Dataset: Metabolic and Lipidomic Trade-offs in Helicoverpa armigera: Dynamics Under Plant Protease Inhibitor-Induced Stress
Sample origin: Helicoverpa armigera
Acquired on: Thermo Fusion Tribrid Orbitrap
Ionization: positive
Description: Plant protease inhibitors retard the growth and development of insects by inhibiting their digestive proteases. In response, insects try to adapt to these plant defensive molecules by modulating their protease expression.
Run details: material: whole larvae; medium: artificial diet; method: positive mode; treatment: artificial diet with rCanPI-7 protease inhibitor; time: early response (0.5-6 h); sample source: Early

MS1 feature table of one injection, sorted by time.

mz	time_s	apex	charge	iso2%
937.8265	820	3.4e5	1	-
1010.8151	820	1.7e5	-	-
726.6395	820	1.4e5	-	-
838.6922	820	1.3e5	1	-
784.6816	820	1.2e5	-	-
445.2880	820	1.1e5	-	-
833.7055	820	1.1e5	-	-
468.3893	820	8.3e4	-	-
748.6217	820	6.3e4	-	-
311.2215	820	4.7e4	-	-
841.6892	822	5.0e5	1	-
838.6296	822	4.5e5	1	-
914.8325	822	4.4e5	-	-
906.2597	822	2.9e5	1	67
700.6237	822	2.4e5	1	-
810.6976	822	2.1e5	1	-
962.8389	822	2.1e5	1	-
883.6800	822	2.1e5	-	-
809.6509	822	1.6e5	-	-
430.9137	822	1.4e5	-	-
967.7926	822	1.2e5	-	-
906.6191	822	9.5e4	-	-
782.6447	824	1.2e6	1	18
814.6923	824	5.2e5	1	-
652.6602	824	4.7e5	1	-
1052.8602	824	2.6e5	-	-
955.8095	824	1.6e5	-	-
846.7257	824	1.4e5	-	-
279.1589	824	1.0e5	-	-
555.8554	824	9.5e4	-	-
956.8048	825	2.2e5	1	-
914.6974	825	2.1e5	-	-
914.8653	825	1.3e5	-	-
871.7387	827	1.2e6	1	-
791.6364	827	7.8e5	1	-
463.1457	827	5.0e5	-	-
751.6641	827	3.4e5	-	-
228.6934	827	3.2e5	-	-
987.7243	827	3.1e5	1	-
858.7180	827	3.0e5	-	-
1026.8451	827	2.5e5	1	-
228.6972	827	2.4e5	-	-
961.7082	827	2.4e5	1	-
724.6452	827	2.4e5	1	-
708.6499	827	2.3e5	-	-
615.4986	827	2.3e5	-	-
222.1897	827	2.1e5	-	-
533.3404	827	1.9e5	-	-
228.9441	827	1.7e5	-	-
228.9477	827	1.7e5	-	-
977.6943	827	1.5e5	1	-
658.5103	827	1.4e5	-	-
698.6295	827	1.4e5	-	-
222.1931	827	1.4e5	-	-
635.5977	827	1.4e5	-	-
222.4436	827	1.3e5	-	-
353.2320	827	1.3e5	-	-
824.7344	827	1.3e5	-	-
799.6675	827	1.1e5	-	-
496.4201	827	1.0e5	-	-
222.4405	827	1.0e5	-	-
429.0885	827	9.5e4	-	-
394.3525	827	7.1e4	-	-
914.7271	829	1.0e6	1	-
914.7379	829	7.2e5	-	-
909.6952	829	7.0e5	1	-
940.7983	829	5.1e5	-	-
888.8175	829	4.6e5	-	-
750.6607	829	4.0e5	-	-
670.6346	829	2.5e5	-	-
914.8501	829	2.1e5	-	-
888.6992	829	1.9e5	1	-
638.6082	829	1.8e5	1	-
1053.8624	829	1.7e5	-	-
770.6661	829	1.7e5	-	-
696.6867	829	1.4e5	-	-
1055.7122	829	1.2e5	-	-
575.5037	829	9.8e4	-	-
624.5924	829	6.8e4	-	-
802.6918	831	6.0e5	1	-
888.7246	831	5.4e5	-	-
696.6505	831	4.8e5	1	-
740.6550	831	1.5e5	-	-
601.5193	831	1.4e5	-	-
813.6216	831	1.4e5	-	-
923.0402	831	1.2e5	-	-
907.6212	831	1.1e5	-	-
896.6783	831	8.1e4	-	-
1123.6994	831	7.7e4	-	-
954.8129	831	7.6e4	-	-
850.7498	833	1.0e6	1	17
840.7071	833	7.0e5	1	20
866.7237	833	5.1e5	1	-
766.6704	833	3.6e5	1	-
897.6954	833	2.3e5	1	-
834.5880	833	1.5e5	-	-
197.0807	833	1.4e5	-	-
855.7048	833	1.2e5	-	-
713.5509	833	1.1e5	-	-
423.2748	833	1.1e5	-	-
1030.9018	833	1.0e5	-	-
320.2874	833	7.7e4	-	-
203.1624	833	7.4e4	-	-
656.5826	833	7.2e4	-	-
277.2160	833	6.6e4	-	-
1020.8366	833	5.5e4	-	-
882.7356	834	1.1e6	1	-
881.7214	834	8.0e5	-	-
928.7961	834	4.3e5	1	-
776.6758	834	4.2e5	1	-
868.6797	834	3.5e5	1	-
833.5845	834	1.7e5	-	-
864.6451	834	1.7e5	1	-
717.6008	834	1.6e5	-	-
856.7076	834	1.3e5	-	-
727.6219	834	9.0e4	-	-
1187.7483	834	7.3e4	-	-
738.6610	836	1.1e6	1	-
722.6660	836	6.3e5	1	-
907.7371	836	5.4e5	1	-
678.6761	836	1.1e5	-	-
831.6964	838	1.6e5	-	-
872.7705	838	6.0e4	-	-
821.6629	840	1.0e6	1	20
789.6824	840	8.2e5	-	-
828.7079	840	5.8e5	1	-
980.2786	840	1.7e5	-	-
891.7152	840	1.2e5	-	-
911.7106	842	1.0e6	1	-
772.6489	842	1.0e6	1	-
937.7268	842	8.4e5	1	-
873.7539	842	3.7e5	-	-
963.7220	842	3.4e5	1	-
989.7390	842	3.2e5	1	41
726.6604	842	2.9e5	1	-
229.1973	842	2.5e5	-	-
812.7132	842	2.3e5	1	-
981.2816	842	2.3e5	1	-
795.6476	842	2.2e5	-	-
881.7595	842	2.1e5	-	-
489.3142	842	2.0e5	-	-
777.6050	842	1.7e5	-	-
526.4314	842	1.6e5	-	-
577.5193	842	1.5e5	-	-
1029.8606	842	1.3e5	-	-
885.6955	842	1.3e5	-	-
980.7122	842	1.3e5	-	-
979.7105	842	1.3e5	-	-
770.6360	842	1.1e5	-	-
555.8556	842	8.2e4	-	-
599.8812	842	7.8e4	-	-
920.8099	844	9.8e5	-	-
854.7238	844	9.6e5	1	-
852.7666	844	4.3e5	1	-
222.6936	844	2.6e5	-	-
1054.8764	844	2.3e5	1	-
222.6971	844	1.8e5	-	-
617.5141	844	1.8e5	-	-
229.2009	844	1.6e5	-	-
222.9444	844	1.4e5	-	-
229.4480	844	1.4e5	-	-
958.8219	844	1.3e5	-	-
229.4515	844	1.2e5	-	-
953.6965	844	1.1e5	-	-
222.9477	844	1.1e5	-	-
609.6182	845	2.2e5	1	-
916.8403	845	2.2e5	-	-
890.8242	845	1.9e5	-	-
889.6703	845	1.7e5	-	-
969.8220	845	1.6e5	-	-
925.7621	845	1.4e5	-	-
496.4208	845	1.1e5	-	-
566.8887	845	9.9e4	-	-
1001.8495	845	9.6e4	-	-
512.4156	845	9.0e4	-	-
511.8292	845	7.6e4	-	-
217.1834	845	7.4e4	-	-
752.6763	847	7.6e5	1	-
845.7318	847	5.0e5	-	-
916.8657	847	2.4e5	-	-
890.8479	847	2.0e5	-	-
1028.8618	847	1.7e5	-	-
958.8432	847	1.5e5	-	-
411.3619	847	1.2e5	-	-
724.7175	847	9.5e4	-	-
556.4419	847	5.8e4	-	-
957.8237	849	2.2e5	-	-
915.6847	849	2.0e5	1	-
881.7900	849	1.4e5	-	-
762.6005	849	9.6e4	-	-
465.1432	849	9.1e4	-	-
468.3896	849	6.4e4	-	-
847.6787	851	9.2e5	1	-
672.5961	851	9.1e5	1	-
835.6789	851	8.4e5	1	16
910.7505	851	4.8e5	1	-
909.7501	851	4.6e5	-	-
783.6483	851	3.1e5	1	-
947.7674	851	2.5e5	1	-
744.5533	851	1.9e5	-	-
801.6853	851	1.8e5	-	-
968.7008	851	1.3e5	-	-
680.6913	851	1.2e5	-	-
297.2422	851	9.7e4	-	-
223.6901	851	6.3e4	-	-
666.6394	852	7.3e5	1	-
616.5665	852	3.1e5	1	-
724.6817	852	2.9e5	-	-
1054.2963	852	2.8e5	1	-
809.6646	852	2.8e5	1	-
830.6642	852	2.0e5	1	-
907.8075	852	1.7e5	-	-
540.4470	852	5.8e4	-	-
930.8122	854	1.0e6	1	-
925.7735	854	7.9e5	-	-
949.7860	854	2.4e5	1	-
971.8466	854	1.4e5	-	-
698.6654	854	8.9e4	-	-
946.8263	856	9.2e5	-	-
920.7701	856	6.7e5	-	-
972.8585	856	1.8e5	-	-
223.1972	856	1.0e5	-	-
211.1833	858	3.4e5	-	-
958.7857	860	1.1e6	1	-
445.1198	860	8.6e5	-	-
896.8662	860	8.3e5	-	-
211.1861	860	3.4e5	-	-
888.8613	861	7.5e5	-	-
217.6873	861	3.7e5	-	-
217.6900	861	2.7e5	-	-
874.7677	863	9.4e5	-	-
224.4450	863	9.1e5	-	-
896.6742	863	6.6e5	-	-
203.0854	863	5.8e5	-	-
896.6605	863	5.7e5	-	-
969.7136	865	1.1e6	1	-
922.7851	865	9.2e5	-	-
917.7005	865	8.8e5	1	-
880.7962	865	6.4e5	1	-
937.7994	865	4.6e5	-	-
686.6122	865	2.9e5	-	-
1000.8184	866	3.4e5	-	-
754.6921	868	5.0e5	-	-
932.8268	870	1.1e6	-	-
910.7856	870	8.4e5	1	-
837.6941	870	4.5e5	-	-
898.8812	875	9.1e5	-	-
855.7442	875	8.6e5	-	-
218.4415	877	1.0e6	-	-
224.9453	877	1.0e6	-	-
960.8015	877	8.7e5	-	-
224.9488	877	8.4e5	-	-
218.4449	877	7.5e5	-	-
880.4659	877	6.0e5	-	-
934.7849	877	5.9e5	-	-
890.8466	877	5.2e5	-	-
898.7037	878	8.1e5	-	-
972.8600	884	1.0e6	-	-
782.7233	884	8.3e5	1	-
853.7263	889	1.1e6	-	-
874.7080	890	1.0e6	-	-
901.7364	890	6.4e5	-	-
225.1986	892	1.1e6	-	-
218.9455	892	1.1e6	-	-
882.5068	892	1.0e6	-	-
879.7987	892	9.0e5	-	-
867.1661	892	8.7e5	-	-
948.8580	892	8.1e5	1	-
576.5069	892	8.1e5	-	-
883.5216	892	7.2e5	-	-
905.8143	892	7.0e5	-	-
225.4493	892	6.7e5	-	-
225.2021	892	6.6e5	-	-
218.9489	892	6.2e5	-	-
868.1557	892	5.1e5	-	-
212.1914	892	3.4e5	-	-
212.1939	892	2.9e5	-	-
892.8384	894	6.9e5	-	-
940.8328	894	6.2e5	-	-
225.4527	894	4.6e5	-	-
908.8686	894	4.0e5	-	-
962.8185	894	3.9e5	-	-
936.8021	896	5.5e5	1	-
874.8788	896	4.8e5	-	-
1000.8922	899	8.2e5	1	-
974.8759	899	8.1e5	1	-
810.7555	901	1.1e6	1	-
854.7284	901	5.2e5	-	-
902.7482	906	9.8e5	1	-
876.7229	906	7.5e5	-	-
964.8346	906	3.1e5	-	-
212.6952	906	2.2e5	-	-
212.9461	906	1.7e5	-	-
225.7024	907	6.3e5	-	-
219.4493	907	6.2e5	-	-
938.8172	907	5.2e5	-	-
225.9532	907	3.9e5	-	-
219.4528	907	3.7e5	-	-
222.4153	907	1.6e5	-	-
881.8149	909	4.9e5	-	-
884.5494	911	3.8e5	-	-
225.9566	911	2.4e5	-	-
219.2022	913	6.7e5	-	-
225.7060	913	3.8e5	-	-
932.8431	913	3.8e5	-	-
226.2044	913	1.7e5	-	-
856.7468	914	8.4e5	-	-
869.7576	914	2.8e5	1	-
845.6833	914	1.9e5	-	-
895.7756	916	5.8e5	-	-
976.8894	916	5.3e5	1	-
933.7890	916	5.2e5	1	-
949.7440	916	3.6e5	-	-
551.5038	916	2.5e5	-	-
897.7749	916	2.3e5	-	-
921.7895	918	3.2e5	-	-
975.7596	918	2.6e5	1	-
844.6800	921	3.0e5	-	-
884.8048	921	1.9e5	-	-
904.7783	923	8.2e5	-	-
605.5506	923	5.3e5	1	-
904.7637	923	4.2e5	-	-
579.5351	923	2.3e5	-	-
969.8660	923	2.1e5	-	-
226.2098	923	2.1e5	-	-
888.8276	923	1.5e5	-	-
226.4605	923	1.4e5	-	-
353.2320	923	1.2e5	-	-
438.3786	923	1.1e5	-	-
226.2063	925	3.4e5	-	-
219.7024	925	2.9e5	-	-
951.7576	925	2.6e5	-	-
1042.9117	925	2.1e5	-	-
482.4052	925	1.9e5	-	-
226.4571	925	1.9e5	-	-
526.4313	925	1.7e5	-	-
990.9059	925	1.6e5	-	-
219.9534	925	1.4e5	-	-
468.3893	925	1.3e5	-	-
232.7105	925	1.2e5	-	-
967.8539	926	1.2e5	-	-
925.7620	928	1.8e5	1	-
297.2420	928	1.3e5	-	-
879.7523	928	1.3e5	-	-
540.4477	928	1.0e5	-	-
886.8229	930	5.3e5	1	-
1179.0266	930	2.5e5	1	-
857.7574	930	2.2e5	1	-
1087.0012	930	2.1e5	1	-
1154.0133	930	1.9e5	-	-
1030.9385	930	1.5e5	1	-
950.7472	930	1.4e5	-	-
923.7481	930	1.3e5	-	-
1113.0143	930	1.1e5	-	-
861.8093	930	9.9e4	-	-
982.8806	932	1.1e6	1	-
1004.9188	932	4.7e5	1	25
977.7753	932	2.7e5	1	-
979.9105	932	2.0e5	-	-
1060.9846	932	1.6e5	-	-
1126.9945	932	1.1e5	-	-
1016.8959	932	1.0e5	-	-
1057.9560	932	8.9e4	-	-
867.8215	933	6.7e5	-	-
897.7913	933	3.7e5	-	-
912.8373	933	3.0e5	1	-
1045.7621	933	1.1e5	-	-
968.7503	933	1.0e5	-	-
830.7969	933	6.4e4	-	-
923.8047	935	6.6e5	1	-
961.8202	935	6.4e5	1	-
978.9064	935	1.8e5	-	-
429.3726	935	1.4e5	-	-
856.8130	935	1.4e5	1	-
1014.8810	935	8.3e4	-	-
844.7397	935	7.7e4	-	-
888.8383	937	5.9e5	1	-
975.8352	937	2.0e5	1	-
1129.0095	937	1.6e5	-	-
899.7479	937	1.3e5	-	-
997.8943	937	1.2e5	-	-
836.8071	937	9.2e4	-	-
1074.9993	937	7.7e4	-	-
731.6063	937	4.9e4	-	-
1155.0257	939	2.6e5	1	-
1181.0414	939	2.5e5	1	-
915.8574	939	2.4e5	-	-
862.8230	939	2.3e5	1	-
949.8197	939	2.1e5	1	-
979.7866	939	1.2e5	1	-
996.8953	939	1.2e5	-	-
1018.9375	939	9.3e4	1	-
1102.9944	939	6.6e4	-	-
843.6674	939	6.3e4	-	-
1005.8052	941	1.7e5	1	-
932.7926	941	1.5e5	-	-
969.7608	941	7.9e4	-	-
614.4836	941	7.6e4	-	-
1102.0188	941	7.4e4	-	-
350.3263	941	5.8e4	-	-
